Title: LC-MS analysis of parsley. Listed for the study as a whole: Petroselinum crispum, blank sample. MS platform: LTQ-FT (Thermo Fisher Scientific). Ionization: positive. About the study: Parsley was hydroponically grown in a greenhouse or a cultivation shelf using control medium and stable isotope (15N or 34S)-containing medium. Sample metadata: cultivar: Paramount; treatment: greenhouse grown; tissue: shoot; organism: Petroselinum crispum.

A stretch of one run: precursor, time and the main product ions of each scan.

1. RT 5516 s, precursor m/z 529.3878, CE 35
149.164:5 159.062:7 195.092:23 226.981:5 259.306:6 261.250:6 271.074:6 317.320:11 335.385:5 353.131:8 369.155:4 375.215:5 395.307:17 419.466:33 437.427:52 445.026:5 455.444:19 473.443:17 475.359:7 493.443:12 511.349:100 512.349:12

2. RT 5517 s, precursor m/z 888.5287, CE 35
335.188:6 413.315:4 511.366:5 529.390:100 637.356:8 655.211:5 672.929:11 673.547:59 691.008:6 691.639:9 835.165:10 852.280:6 853.713:4

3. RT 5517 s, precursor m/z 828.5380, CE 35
296.215:5 368.024:5 469.261:5 520.377:9 548.417:10 551.149:7 581.094:12 582.469:6 594.491:7 612.375:23 634.449:8 640.177:7 654.559:16 665.998:33 666.747:10 675.203:5 696.527:20 702.294:11 774.768:9 784.805:9 796.451:100 810.421:15

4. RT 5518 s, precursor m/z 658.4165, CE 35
199.036:8 201.147:8 288.703:3 335.315:17 351.045:4 387.983:4 421.284:4 438.276:3 443.410:8 461.382:100 478.752:7 479.369:25 517.337:8 551.619:5 587.445:6 598.349:5 604.859:8 614.016:3 622.867:12 639.810:17 640.519:16 641.302:5

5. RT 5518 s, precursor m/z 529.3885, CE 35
159.048:6 175.077:5 195.166:16 200.875:5 261.253:9 271.340:8 299.233:7 317.353:8 339.260:6 341.245:5 355.146:5 366.766:4 395.274:19 397.307:4 419.393:25 437.355:54 455.355:30 470.842:5 473.552:8 485.293:5 493.510:13 511.389:100

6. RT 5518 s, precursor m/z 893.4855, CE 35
520.410:4 615.292:21 616.321:32 681.394:40 682.427:100 683.405:4 732.510:8

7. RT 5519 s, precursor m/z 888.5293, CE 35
335.399:3 437.221:5 511.457:5 529.359:100 547.369:5 655.615:5 673.274:54 691.222:9 870.338:3

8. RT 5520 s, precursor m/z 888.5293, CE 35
305.791:7 342.185:19 404.429:7 436.997:7 438.137:13 462.470:13 529.497:42 530.352:100 633.422:17 639.511:20 659.639:11 673.372:23 674.361:55 692.625:13 706.899:15 726.368:10 731.438:30 757.262:14 771.676:7 836.190:25 853.393:19 857.826:10

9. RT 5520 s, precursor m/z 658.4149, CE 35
322.171:3 335.290:10 387.283:3 443.288:19 461.449:100 479.389:29 485.373:4 517.589:7 591.307:3 595.106:4 599.655:4 605.345:9 623.382:8 639.905:16 640.670:11 641.444:5

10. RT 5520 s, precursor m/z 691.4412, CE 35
262.198:11 267.170:12 277.258:11 287.144:17 318.216:12 369.780:20 393.756:19 406.194:14 411.136:13 529.568:17 530.515:63 547.745:13 558.831:29 592.387:13 602.478:13 617.331:19 632.473:42 637.758:15 644.792:13 645.604:16 648.464:41 674.376:100

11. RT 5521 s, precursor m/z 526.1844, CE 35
178.030:17 292.802:10 309.331:10 368.247:13 378.197:10 423.735:10 427.267:18 437.347:14 451.391:14 453.433:25 465.256:39 466.313:12 467.457:15 468.492:10 481.529:18 489.919:15 491.104:23 494.414:12 501.534:19 507.522:100 508.481:72 509.338:16

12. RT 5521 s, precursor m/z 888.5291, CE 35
413.393:7 419.291:11 439.365:12 501.318:6 512.335:22 529.418:36 530.539:100 548.428:7 557.086:6 589.293:6 592.360:7 622.930:8 633.606:9 638.582:9 674.390:55 691.876:7 692.542:10 713.659:16 803.363:7 845.607:9 852.896:7 857.382:9

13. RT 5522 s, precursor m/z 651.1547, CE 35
271.148:100 433.198:3 475.188:3 519.101:62 565.080:3

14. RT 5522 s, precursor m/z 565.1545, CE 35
271.048:100 403.270:3 433.061:31 546.389:6 547.300:8

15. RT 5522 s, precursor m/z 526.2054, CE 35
188.218:9 273.268:7 323.231:8 325.150:10 327.341:7 329.165:7 340.294:7 370.263:15 371.279:7 375.812:18 423.470:15 438.336:7 441.113:16 480.295:8 482.305:17 490.402:14 494.375:9 497.978:9 507.488:100 508.520:47 509.393:9 516.651:11

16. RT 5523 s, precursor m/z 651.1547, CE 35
271.060:100 272.152:93 310.321:3 390.332:3 434.237:8 475.846:5 519.092:21 520.170:91 566.177:10 591.113:3 607.814:4 615.191:3 633.578:13 634.518:4

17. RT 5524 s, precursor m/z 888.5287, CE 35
270.034:6 295.065:16 303.200:6 421.307:8 435.509:8 438.410:12 518.265:10 529.438:24 530.521:100 555.615:7 673.545:21 674.399:78 692.145:15 701.492:7 741.887:6 797.390:9 827.287:6 836.400:9 845.248:17 845.868:7 871.027:8 871.629:13

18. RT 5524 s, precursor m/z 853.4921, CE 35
261.321:47 277.298:31 321.903:30 355.374:48 364.398:62 421.237:34 453.045:50 491.153:45 509.467:38 525.476:32 563.448:37 575.486:30 635.152:47 681.463:35 723.280:54 765.717:100 772.458:38 782.327:41 793.259:68 794.882:53 809.631:30 835.304:99

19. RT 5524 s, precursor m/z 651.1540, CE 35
271.029:100 433.137:5 519.042:66 565.235:6 632.687:5

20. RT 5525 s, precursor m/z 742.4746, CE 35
294.127:18 311.262:22 339.268:51 377.285:18 432.917:21 440.117:19 468.882:21 527.375:33 541.612:20 543.592:26 545.426:100 577.633:24 597.117:20 598.105:24 599.619:41 619.769:19 657.826:20 669.942:21 681.713:24 689.064:25 707.068:74 724.783:89

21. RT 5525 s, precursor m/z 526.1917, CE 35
176.881:26 209.913:25 235.197:19 275.253:25 276.145:28 281.018:19 287.262:27 296.024:19 297.242:20 353.695:50 366.890:27 381.208:23 388.853:19 406.055:22 407.241:23 463.460:28 464.299:23 466.121:46 467.113:100 480.194:55 508.779:68 509.436:60

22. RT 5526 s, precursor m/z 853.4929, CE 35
327.186:38 352.137:50 375.266:36 393.035:59 407.454:67 439.195:44 456.296:56 529.367:48 554.249:45 569.309:54 573.649:48 587.492:35 651.230:70 656.500:58 665.349:77 679.328:47 695.390:60 765.747:45 793.504:42 795.081:100 807.356:64 835.091:41

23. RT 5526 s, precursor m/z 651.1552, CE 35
271.066:100 433.186:4 475.007:4 519.095:61 565.055:6 632.566:3

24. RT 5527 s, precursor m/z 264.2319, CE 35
85.028:4 96.126:5 109.059:13 122.944:24 135.046:11 149.068:11 172.176:13 180.147:11 189.142:7 204.074:6 205.162:100 206.146:25 207.059:9 208.199:6 218.032:5 220.267:5 221.207:7 229.091:4 234.158:10 246.172:56 246.961:16 249.159:13

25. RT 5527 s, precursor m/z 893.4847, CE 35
520.406:4 615.342:32 616.363:44 681.449:44 682.373:100 683.480:6 731.736:5 732.577:14

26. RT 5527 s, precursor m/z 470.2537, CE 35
163.047:14 168.937:22 173.920:29 184.076:26 203.238:11 279.283:11 297.999:22 324.312:14 326.280:11 330.104:9 349.079:11 355.211:10 391.230:18 395.148:16 396.477:34 402.029:15 409.451:17 414.503:9 420.829:36 425.505:14 435.402:12 452.428:100

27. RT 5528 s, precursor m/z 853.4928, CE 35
313.091:34 337.410:33 346.144:30 355.358:39 358.906:35 381.102:28 491.508:48 509.452:84 527.591:28 529.873:68 543.510:37 547.220:44 551.330:39 601.412:27 617.193:36 629.184:31 638.431:33 651.581:71 793.305:34 807.404:45 818.047:43 835.306:100

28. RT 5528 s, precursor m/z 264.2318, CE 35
109.015:6 123.055:8 135.125:6 147.006:3 171.207:3 180.198:13 189.061:7 205.104:100 206.171:15 207.250:8 219.929:3 228.198:6 233.824:3 235.118:3 246.224:21 246.954:8

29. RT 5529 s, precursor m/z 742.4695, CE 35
251.148:28 281.336:31 308.089:19 411.662:25 444.281:19 446.142:24 449.028:17 456.391:19 487.461:19 495.470:29 497.405:24 520.513:22 527.236:20 544.827:69 599.819:49 643.411:52 665.393:23 682.659:29 689.278:100 707.291:46 724.025:70 725.049:75

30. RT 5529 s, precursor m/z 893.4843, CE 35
453.344:5 519.407:5 520.425:4 615.316:36 616.278:57 617.363:4 681.390:35 682.408:100 683.428:6 731.589:4 732.579:18

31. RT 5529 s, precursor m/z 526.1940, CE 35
275.994:10 296.262:9 334.237:17 355.287:8 358.297:18 366.095:12 383.835:8 385.237:9 395.122:10 424.042:9 426.113:12 428.483:12 438.389:49 466.572:18 468.374:28 469.527:8 480.451:11 490.478:18 508.212:100 509.163:17 510.202:14 516.555:21

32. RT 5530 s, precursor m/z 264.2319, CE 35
96.056:4 113.875:5 123.042:5 134.956:6 147.933:6 149.186:16 172.083:4 180.073:18 193.093:4 205.132:100 206.214:35 218.162:8 220.066:4 236.242:10 246.163:38 249.017:8

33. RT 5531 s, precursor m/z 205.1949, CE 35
80.975:6 94.917:29 107.032:10 109.007:43 111.110:3 121.082:42 122.989:22 135.097:53 149.045:100 163.157:23 177.178:4 187.090:3

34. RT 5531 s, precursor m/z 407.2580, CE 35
197.222:20 209.056:20 211.241:35 221.131:31 229.104:21 233.067:31 237.125:19 239.125:74 247.212:21 275.209:33 289.259:17 298.208:33 299.251:30 305.250:22 307.303:17 313.162:21 315.120:23 319.324:19 331.070:17 349.064:48 365.292:18 389.256:100

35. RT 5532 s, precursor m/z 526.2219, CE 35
195.166:14 277.018:20 281.194:14 296.743:20 310.259:20 327.275:13 338.335:21 343.304:15 362.112:28 364.252:23 394.395:18 398.043:13 418.700:14 425.492:14 438.472:15 452.118:14 463.506:21 465.351:38 477.093:18 507.430:37 508.371:100 516.968:27

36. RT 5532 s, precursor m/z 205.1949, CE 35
80.906:10 94.944:32 107.098:9 109.030:42 121.042:44 123.071:20 135.002:59 149.035:100 163.193:19 177.178:5

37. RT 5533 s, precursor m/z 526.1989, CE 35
156.888:18 239.247:14 276.090:12 281.052:15 304.087:13 337.174:35 354.362:15 379.445:16 380.296:29 410.005:16 410.771:20 438.220:20 446.485:28 456.479:20 459.155:23 473.346:17 477.409:60 480.487:20 489.446:15 495.089:13 507.372:33 508.254:100

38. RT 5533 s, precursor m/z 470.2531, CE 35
210.105:12 263.256:9 267.315:9 270.273:11 281.023:10 282.292:12 283.028:8 311.153:11 325.401:13 336.261:10 339.316:12 365.020:16 381.195:9 382.233:10 392.338:14 410.336:20 424.193:17 426.112:22 438.303:19 439.443:31 452.240:100 452.965:28

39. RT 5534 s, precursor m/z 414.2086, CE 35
146.973:11 149.028:53 180.087:4 192.079:14 205.089:100 218.062:7 232.035:7 246.056:5 272.245:4 298.355:4 314.278:26 332.301:40 340.129:4 378.187:9 396.233:97

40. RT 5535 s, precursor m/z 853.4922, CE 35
297.154:37 353.315:62 492.212:45 494.566:38 515.256:67 519.518:45 530.390:35 533.481:43 536.192:74 580.120:71 597.761:80 624.320:64 628.750:40 668.365:53 672.479:37 756.491:80 773.053:50 783.849:32 794.449:83 808.507:37 821.997:100 836.658:66

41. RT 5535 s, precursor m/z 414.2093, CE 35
147.136:10 149.062:28 187.194:5 192.134:15 205.141:100 218.082:9 231.997:6 298.051:5 314.096:21 332.224:44 340.335:4 378.212:5 396.206:97

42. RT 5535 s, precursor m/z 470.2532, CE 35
285.203:19 295.356:8 296.256:8 308.125:8 312.700:15 326.176:35 328.741:10 337.721:9 339.334:11 362.229:8 365.065:12 380.274:15 381.353:14 382.014:15 384.279:29 396.281:8 402.830:7 410.213:13 412.116:7 415.325:9 434.255:22 452.294:100

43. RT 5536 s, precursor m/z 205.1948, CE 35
80.933:7 95.035:35 107.023:13 109.062:48 110.961:3 120.991:46 123.094:20 134.987:58 149.098:100 163.028:23 177.076:6 186.980:4

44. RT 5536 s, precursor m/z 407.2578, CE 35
157.077:14 195.081:12 199.115:14 209.112:19 211.257:18 221.140:26 237.160:12 239.195:48 245.235:18 247.159:13 253.255:11 265.165:11 275.185:20 279.285:12 285.358:13 298.290:29 299.207:19 349.200:36 361.258:16 365.325:14 379.355:18 389.298:100

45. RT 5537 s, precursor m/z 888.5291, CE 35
283.072:20 301.076:27 350.429:14 361.027:27 379.152:22 423.278:57 454.957:16 456.119:38 473.542:22 522.564:18 530.608:70 549.538:15 609.512:26 612.891:18 673.318:28 675.121:100 678.872:21 705.315:15 728.584:24 842.125:15 846.027:26 872.311:44

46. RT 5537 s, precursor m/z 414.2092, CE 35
147.168:10 149.058:38 180.074:4 187.131:5 192.131:19 205.071:91 217.179:6 218.081:10 232.245:4 272.197:4 298.196:4 314.236:23 332.195:42 378.193:10 396.219:100

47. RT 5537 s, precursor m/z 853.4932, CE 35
265.269:27 298.023:18 356.359:58 405.257:27 438.512:30 492.479:99 519.024:20 547.484:27 559.693:50 608.227:21 636.152:100 656.538:23 689.063:22 689.759:44 724.346:42 734.786:34 753.366:27 773.430:59 780.451:28 818.521:24 836.059:55 837.082:51

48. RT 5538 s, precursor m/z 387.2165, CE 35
119.079:12 135.107:90 138.961:8 145.129:9 150.849:9 167.070:12 180.979:22 183.043:9 195.067:17 204.245:11 244.958:12 255.156:38 267.185:18 269.266:22 271.324:26 295.345:14 313.104:31 319.190:8 340.271:11 341.282:19 356.276:28 369.360:100

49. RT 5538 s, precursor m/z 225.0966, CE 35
100.000:5 104.979:7 109.139:6 136.950:6 143.056:4 147.073:6 155.096:9 165.055:16 167.099:5 168.034:6 169.167:16 179.082:10 180.800:7 182.148:7 183.013:22 183.978:72 189.153:20 197.194:6 207.072:100 207.995:8 209.006:15 210.059:9

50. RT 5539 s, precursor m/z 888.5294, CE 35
375.204:16 421.255:16 460.288:29 513.469:43 529.496:89 530.442:38 531.423:100 574.544:17 606.729:16 673.451:26 674.426:17 675.178:61 685.429:22 692.831:46 707.638:29 731.365:54 751.333:16 792.550:19 829.105:35 854.468:26 872.291:20 873.241:18

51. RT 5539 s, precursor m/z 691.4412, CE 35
267.045:8 269.179:5 293.127:6 317.276:6 335.381:8 369.415:7 413.265:17 461.317:6 479.285:6 483.061:5 492.347:9 493.352:11 529.382:35 531.302:10 547.549:13 581.255:6 617.402:6 631.623:9 637.524:11 654.816:8 655.569:24 673.338:100

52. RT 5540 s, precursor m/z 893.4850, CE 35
405.232:3 453.215:10 519.351:5 615.325:100 616.437:6 681.377:62 682.415:6 731.422:12

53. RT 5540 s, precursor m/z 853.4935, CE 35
275.086:39 290.886:31 298.283:33 299.094:25 354.273:84 397.279:97 450.424:25 478.693:33 606.341:46 666.530:25 667.305:25 676.636:43 679.485:35 692.194:50 720.182:43 780.676:100 782.190:45 793.248:65 794.438:83 814.423:47 818.883:74 836.337:45

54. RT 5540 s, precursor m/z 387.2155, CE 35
133.009:16 134.910:67 151.006:10 162.008:12 183.022:26 218.784:12 239.001:10 255.101:100 271.100:27 275.167:17 291.149:10 297.238:20 299.030:22 302.026:13 319.395:19 326.313:11 340.650:12 345.170:20 351.213:11 354.935:10 359.412:10 369.350:36

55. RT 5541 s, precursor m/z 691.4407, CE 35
235.764:11 266.911:11 413.362:9 416.237:10 419.417:9 461.392:11 473.535:11 492.218:8 493.431:16 506.736:8 527.612:8 529.462:46 531.607:8 533.430:9 545.355:11 547.403:14 560.964:14 617.261:18 637.646:10 655.606:60 672.952:17 673.597:100

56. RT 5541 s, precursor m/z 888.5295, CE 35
366.784:15 413.426:18 421.815:16 455.464:29 466.541:19 485.276:20 529.640:49 530.413:67 531.567:100 565.729:20 573.295:35 656.607:16 686.620:22 708.640:18 716.364:14 734.180:23 777.567:15 816.780:19 826.985:20 846.622:15 854.569:27 872.124:26

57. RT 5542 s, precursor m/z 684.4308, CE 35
255.101:9 307.250:5 337.188:4 395.451:5 409.132:6 421.233:5 437.008:8 456.422:6 482.406:5 487.450:100 505.157:29 505.783:6 536.393:5 581.401:5 582.446:4 607.274:4 631.110:6 648.748:23 649.377:4 650.351:4 666.387:6 667.488:6

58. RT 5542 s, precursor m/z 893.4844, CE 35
453.314:9 519.362:3 615.320:100 616.476:6 681.447:64 682.515:4 731.457:15

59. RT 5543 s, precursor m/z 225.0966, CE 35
94.935:8 105.061:7 118.858:4 123.011:10 137.113:4 147.031:14 155.125:11 162.935:4 165.032:16 166.965:6 168.956:13 178.961:19 181.152:5 183.070:41 183.881:52 189.149:12 195.047:4 197.089:13 207.094:100 208.075:6 208.946:20 210.191:4

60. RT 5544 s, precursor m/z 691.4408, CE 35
267.194:10 269.330:14 277.258:7 333.184:6 335.290:7 369.040:8 425.479:12 491.314:8 492.275:26 493.375:19 527.659:9 529.498:36 545.391:6 547.273:11 561.271:7 573.496:7 631.602:12 633.345:7 637.545:20 655.510:28 673.251:100 673.989:11

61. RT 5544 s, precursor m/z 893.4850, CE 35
453.263:8 519.422:5 615.303:100 616.454:4 681.385:63 682.454:3 731.402:12

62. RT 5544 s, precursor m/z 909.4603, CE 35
297.354:4 313.217:5 337.356:5 481.314:4 509.106:5 587.470:7 619.461:14 631.260:100 649.160:6 663.579:6 690.833:4 697.489:49 717.647:7 724.606:4 747.339:6 749.164:7 763.337:4 821.320:8 847.374:4 851.218:5 851.984:6 865.067:9

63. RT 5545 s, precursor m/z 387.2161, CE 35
114.899:19 123.077:16 135.058:98 187.030:13 197.062:13 213.097:10 237.287:10 241.118:25 255.230:90 269.151:25 271.024:19 275.202:10 276.151:9 313.116:10 327.296:12 340.172:10 340.900:9 351.368:12 353.343:14 355.174:30 369.241:100 370.139:26
